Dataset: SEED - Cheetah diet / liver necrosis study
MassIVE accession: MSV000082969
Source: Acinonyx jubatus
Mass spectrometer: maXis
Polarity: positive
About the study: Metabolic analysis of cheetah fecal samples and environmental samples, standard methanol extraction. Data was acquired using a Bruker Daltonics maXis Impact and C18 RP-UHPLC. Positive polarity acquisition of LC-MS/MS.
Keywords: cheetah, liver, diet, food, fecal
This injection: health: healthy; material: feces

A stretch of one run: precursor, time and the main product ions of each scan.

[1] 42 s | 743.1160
622.0284	100
623.0340	20
105.0697	16
122.0965	12
106.0750	3

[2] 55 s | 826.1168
622.0289	100
188.0718	34
623.0369	14
205.0994	14
189.0772	4
146.0605	3

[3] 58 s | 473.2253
223.0731	100
195.0782	66
224.0768	17
294.1447	11
116.0706	10
322.1404	7
196.0813	6
213.0907	5
232.1447	5
122.0611	4
241.0824	3
120.0449	3
295.1508	3

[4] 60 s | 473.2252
223.0732	100
195.0784	64
116.0714	14
224.0751	13
294.1462	11
322.1396	7
196.0782	4
213.0892	3
149.0717	3
232.1429	3
167.0820	3
295.1480	2
179.0828	2
166.0479	2
117.0755	2

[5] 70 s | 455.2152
223.0729	100
195.0774	71
224.0762	13
116.0705	12
196.0824	8
294.1465	8
322.1444	6
166.0518	4
167.0813	4
122.0601	3
161.0732	3
149.0736	2
133.0756	2

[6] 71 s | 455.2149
223.0727	100
195.0781	59
224.0745	13
116.0714	12
294.1445	9
322.1401	6
196.0794	5
232.1461	5
166.0517	3
295.1520	2
179.0835	2
161.0756	2

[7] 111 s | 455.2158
223.0735	100
195.0772	71
294.1453	16
224.0783	16
116.0700	11
196.0791	6
161.0709	5
322.1379	5
166.0535	3
167.0838	3

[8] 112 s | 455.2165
223.0733	100
195.0783	71
116.0702	18
294.1449	14
224.0752	13
196.0820	10
322.1387	10
122.0635	6
295.1487	5
167.0817	5
161.0720	4
166.0499	4
213.0901	4
143.1229	4
232.1478	4
179.0817	3
341.2439	3

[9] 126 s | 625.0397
622.0286	100
623.0328	17
540.0070	12
477.9906	4
558.0167	4
455.9894	3
393.9713	2
475.9943	2
541.0112	2

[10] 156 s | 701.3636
203.1034	100
169.1347	65
622.3292	51
129.1031	49
197.1292	49
622.8328	43
298.1778	21
331.1984	20
230.1518	19
287.1399	18
280.1678	14
238.1182	13
623.3392	12
256.1310	12
285.1535	11
230.1154	10
426.2355	10
613.3265	10

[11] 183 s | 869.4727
426.2366	100
681.3938	90
869.4705	86
614.3144	63
682.3981	38
582.3249	37
525.3053	36
398.2425	35
653.4006	26
327.1688	21
270.1482	19
615.3215	15
427.2418	13
583.3334	12
683.3982	10
412.2592	10
369.2182	9
344.1967	8

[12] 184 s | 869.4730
426.2361	100
681.3916	92
869.4741	73
614.3147	56
398.2415	55
525.3049	48
327.1687	39
682.3971	34
582.3251	33
653.3979	27
427.2426	26
189.0901	23
270.1482	20
344.1909	16
554.3367	15
615.3120	14
583.3265	14
526.3073	14

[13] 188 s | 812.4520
426.2375	100
557.2935	94
681.3956	79
812.4530	73
427.2432	40
327.1707	35
398.2402	34
525.3040	32
270.1468	26
558.2938	22
682.3984	21
582.3262	21
653.4006	20
497.3110	19
242.1514	16
399.2450	15
187.1115	15
173.0944	14

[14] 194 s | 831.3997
544.2532	100
831.3989	62
631.2828	53
340.1645	48
545.2542	36
212.1060	34
627.3121	29
333.1588	24
427.1991	23
527.2271	22
316.1386	20
173.0963	19
632.2897	16
229.1281	15
499.2504	15
315.1417	13
610.2866	13
243.1074	12

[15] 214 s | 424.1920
180.1041	100
303.1727	12
124.0761	10
181.1072	10
265.1860	4
120.0806	3
125.0808	3
349.2110	3
212.0780	2
138.0936	2

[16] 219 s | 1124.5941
700.3270	100
1124.5929	77
215.1417	68
683.3023	45
910.4613	40
425.2761	36
701.3294	33
911.4643	18
684.3036	15
666.2806	13
655.3107	12
682.3226	11
601.2586	11
524.3503	10
665.2922	9
426.2834	9
685.3056	8
214.1229	8

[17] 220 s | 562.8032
215.1410	100
214.1203	18
216.1452	15
70.0647	10
172.0764	9
120.0833	9
241.0978	6
183.1489	6
186.1275	5
211.1470	5
388.1553	5
223.1100	4
202.0800	4
371.1284	4
217.0847	4
370.1414	4
413.1778	4
169.1296	4

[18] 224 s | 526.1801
503.1644	100
485.1546	58
504.1696	25
486.1571	16
387.1870	12
405.1953	8
505.1688	7
521.1707	6
487.1508	6
369.1771	5
467.1452	5
423.2108	5
214.9585	5
196.9443	4
388.1907	3
271.0628	2
370.1799	2
443.1432	2

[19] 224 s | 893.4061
331.2294	100
349.2403	36
332.2307	23
271.2083	19
313.2190	16
350.2427	10
253.1953	5
295.2099	4
283.2094	4
189.0881	4
272.2106	4
173.0928	3
230.1138	3
271.0630	3
175.1126	3
333.2347	3
314.2229	3
351.0213	2

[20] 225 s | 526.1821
503.1642	100
485.1563	69
504.1674	23
486.1582	21
505.1645	12
387.1899	11
467.1355	10
361.0189	9
405.2004	9
442.9940	9
521.1772	8
333.8663	7
487.1523	7
443.1436	6
522.1814	6
406.9824	6
363.0395	6
423.2048	6

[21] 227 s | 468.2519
344.1761	100
345.1788	24
343.1693	21
285.1624	20
468.2520	8
271.1453	5
286.1650	4
346.1794	3
284.1512	2

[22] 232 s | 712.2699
712.2692	100
550.2160	53
551.2219	17
552.2149	8
568.2258	7
255.0686	5
409.2363	5
535.2567	4
498.2344	4
534.2488	4
173.0915	3
569.2308	3
459.0562	2
201.1249	2
143.0828	2
283.0407	2
532.2009	2
229.1185	2

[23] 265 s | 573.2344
516.1898	100
534.2021	56
570.2204	45
554.2482	43
462.2692	38
517.1910	37
552.2065	32
337.2555	23
518.1923	18
535.2034	17
571.2263	16
532.2031	15
553.2144	12
463.2784	11
536.2033	11
555.2496	10
514.1780	8
550.2217	8

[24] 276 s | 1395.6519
169.0522	100
289.0946	52
439.3625	47
229.0733	38
109.0295	29
457.3723	28
421.3522	26
440.3636	17
163.0615	15
422.3540	13
170.0556	12
458.3768	11
421.1376	10
141.0206	9
127.0401	9
290.1010	8
145.0538	8
615.3929	7

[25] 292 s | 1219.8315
389.2739	100
353.2525	79
371.2634	44
407.2844	31
813.5571	27
390.2775	26
354.2561	21
814.5612	15
335.2422	14
372.2671	11
408.2882	9
795.5468	6
271.1741	5
815.5654	4
391.2796	4
336.2458	3
355.2605	3
796.5529	3

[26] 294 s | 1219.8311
407.2841	100
389.2736	90
353.2523	60
371.2630	33
408.2873	26
390.2769	21
354.2559	15
813.5562	13
372.2660	10
335.2406	9
814.5617	6
271.1718	4
391.2815	3
409.2906	3
355.2613	3
815.5609	2
336.2390	2
387.2575	2

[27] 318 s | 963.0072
507.1385	100
423.3721	34
345.2080	34
508.1451	26
203.1903	24
441.3753	24

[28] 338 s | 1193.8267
413.2707	100
414.2744	26
803.5469	15
804.5510	8
415.2775	4
605.3998	3
431.2802	3
605.9013	3
805.5539	2

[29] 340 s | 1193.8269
413.2706	100
414.2741	26
803.5468	13
804.5505	7
415.2767	4
431.2823	3
805.5536	2

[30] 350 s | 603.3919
165.0940	100
427.3606	40
151.0767	31
205.1257	15
175.0779	13
191.1107	10
428.3637	10
177.0929	9
166.0981	9
601.3757	6
217.1247	6
219.1427	4
240.1782	3
247.0971	3
217.0885	3
97.1037	3
577.3508	3
241.1792	3

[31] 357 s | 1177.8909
357.2831	100
358.2863	27
375.2933	18
785.5966	15
786.6000	8
339.2726	6
376.2967	5
359.2893	3
767.5861	3
787.6033	2
393.3037	2

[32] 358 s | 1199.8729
415.2861	100
416.2895	26
807.5781	17
433.2964	11
808.5817	9
413.2705	5
417.2926	4
434.3000	3
809.5858	3

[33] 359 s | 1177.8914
357.2831	100
358.2863	28
375.2934	19
785.5968	14
786.5999	8
339.2724	7
376.2968	5
359.2896	4
767.5865	3
787.6035	2
393.3037	2

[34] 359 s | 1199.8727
415.2863	100
416.2898	26
807.5781	17
413.2704	12
433.2972	11
808.5822	9
417.2923	4
414.2734	3
434.3006	3
809.5851	3
357.2827	2

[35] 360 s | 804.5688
413.2702	100
415.2859	69
414.2734	24
357.2829	22
416.2890	12
433.2966	8
358.2858	6
411.2690	3
355.2671	3
608.4247	2
410.2610	2
447.2467	2

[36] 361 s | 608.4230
357.2825	100
447.2460	52
429.2365	38
449.2596	30
358.2863	28
431.2508	23
410.2624	21
448.2509	12
355.2668	12
410.7644	11
430.2400	10
465.2564	10
411.2697	9
467.2727	9
402.2603	8
165.0933	7
247.1721	6
450.2637	6

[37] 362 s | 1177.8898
357.2833	100
358.2861	29
375.2943	13
373.2778	10
785.5930	9
376.2938	6
339.2722	5
786.6001	5
355.2667	5
359.2893	4
374.2770	3
783.5787	3
393.3047	2
356.2700	2
767.5818	2
340.2790	2

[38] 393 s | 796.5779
364.2542	100
126.0245	82
408.2194	64
793.4396	16
365.2606	11
409.2221	10
128.0181	9
326.2724	8
794.4607	8
397.3125	7
366.2534	5
364.1767	5
415.3188	5
413.3072	5

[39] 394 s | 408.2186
408.2175	100
144.1049	4

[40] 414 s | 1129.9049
359.2975	100
360.3005	27
341.2871	14
323.2758	6
342.2905	4
249.1878	4
361.3056	3
223.1724	3
195.1404	3
149.1347	3
177.1662	3
263.2034	3
245.2276	3
163.1503	3
169.1249	3
209.1562	3
699.5746	2

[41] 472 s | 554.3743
554.3752	100
551.6417	10
552.6462	6
311.2944	6
184.8911	4

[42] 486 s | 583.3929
583.3953	100
447.2963	8
558.0192	7
442.3415	4

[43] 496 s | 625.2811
622.0308	100
623.0334	27
540.0075	14
477.9908	6
558.0197	4
393.9741	4
455.9894	3
541.0117	3
475.9945	3
413.9796	2
415.9731	2

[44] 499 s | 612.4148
612.4147	100
283.2646	9
531.2240	6
610.5737	5
283.2372	4

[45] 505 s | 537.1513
355.0706	100
285.0134	58
223.0656	50
225.0466	47
299.0645	39
266.9999	33
357.0698	25
356.0719	24
281.0542	18
371.1042	17
286.0127	16
207.0377	14
224.0633	10
73.0446	9
372.0998	8
359.0325	8
301.0640	7
282.2809	7

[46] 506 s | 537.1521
355.0718	100
285.0121	61
223.0661	53
299.0627	49
225.0464	32
356.0709	29
267.0014	23
73.0474	22
357.0696	17
281.0525	16
300.0660	14
286.0111	14
207.0340	13
282.2819	11
371.1033	11
303.0213	9
311.2999	9
224.0682	8

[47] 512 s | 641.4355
641.4338	100
311.2974	19
283.2638	12
121.0144	4
284.2700	4
284.8158	4

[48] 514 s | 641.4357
641.4335	100
283.2643	24
638.6010	9
312.2966	6
311.2940	5
284.2675	4

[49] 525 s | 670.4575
670.4559	100
667.6495	6
311.2951	5

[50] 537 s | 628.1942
355.0722	100
223.0670	51
285.0112	37
299.0655	35
356.0716	32
281.0549	18
225.0448	18
359.0301	18
267.0019	17
371.1043	16
357.0711	16
224.0645	10
286.0134	9
360.0302	9
341.0215	9
73.0461	7
297.0849	7
207.0366	7

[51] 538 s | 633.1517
633.1519	100
355.0733	12
357.0698	9
223.0657	9
358.0740	5
225.0620	5
356.0708	5
285.0125	4
287.0103	4
226.0459	4
300.0643	4
283.0518	3
224.0634	3
299.0661	3
227.0433	3
301.0610	3
286.0138	2
282.0523	2

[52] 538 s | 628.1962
355.0726	100
223.0651	54
299.0640	47
356.0715	42
285.0128	34
225.0450	30
281.0526	27
359.0312	25
371.1033	24
357.0694	19
267.0023	16
300.0638	15
224.0682	12
73.0459	12
429.0912	11
341.0186	9
372.1031	9
360.0300	8

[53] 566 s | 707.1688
707.1718	100
357.0732	10
355.0701	6
281.0532	5
343.0151	5
301.0650	5
223.0686	4
356.0711	4
359.0259	4
431.0947	4
360.0290	4
361.0259	3
286.0051	3
225.0651	3
299.0673	3
300.0632	2
168.0597	2
341.0263	2

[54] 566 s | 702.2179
355.0723	100
223.0652	42
356.0711	40
299.0642	38
359.0305	34
429.0904	28
285.0121	25
371.1017	23
357.0700	22
281.0542	18
341.0198	17
225.0453	14
300.0657	14
267.0007	12
372.1035	12
430.0931	12
360.0284	11
149.0478	10

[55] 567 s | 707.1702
707.1699	100
357.0692	9
356.0735	8
361.0275	6
355.0746	5
223.0665	5
359.0338	4
299.0653	4
224.0675	4
301.0612	4
431.0875	4
225.0637	3
360.0293	2
300.0649	2
343.0176	2
342.0251	2
287.0088	2
371.1066	2

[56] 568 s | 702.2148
355.0729	100
223.0657	45
356.0721	45
299.0659	41
359.0308	34
341.0187	25
371.1039	25
357.0702	24
429.0904	20
281.0535	19
225.0455	18
285.0123	16
430.0916	14
267.0010	13
300.0651	10
431.0905	10
360.0291	9
224.0667	9

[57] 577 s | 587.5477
587.5505	100
558.0262	12
585.4258	6
80.9491	5
196.8670	4
301.1440	3

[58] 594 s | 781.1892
781.1890	100
357.0690	13
356.0727	12
355.0719	12
299.0626	10
285.0114	6
361.0310	5
371.1060	5
300.0655	5
373.1014	4
301.0666	4
223.0667	4
372.1068	4
360.0273	4
281.0520	4
358.0698	3
342.0172	3
359.0327	3

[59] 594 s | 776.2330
355.0720	100
299.0646	32
223.0656	28
371.1033	25
359.0298	25
356.0731	24
429.0894	18
357.0710	18
341.0190	18
285.0125	16
281.0532	14
430.0928	10
297.0863	10
445.1201	9
267.0014	9
372.1031	8
149.0455	8
300.0638	7

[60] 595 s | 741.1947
299.0638	100
281.0533	56
359.0311	47
149.0462	39
341.0208	29
239.0947	24
221.0854	23
415.0369	22
167.0560	22
225.0455	22
300.0639	19
355.0722	19
360.0307	16
344.9787	15
147.0670	15
416.0368	14
282.0536	12
361.0277	11
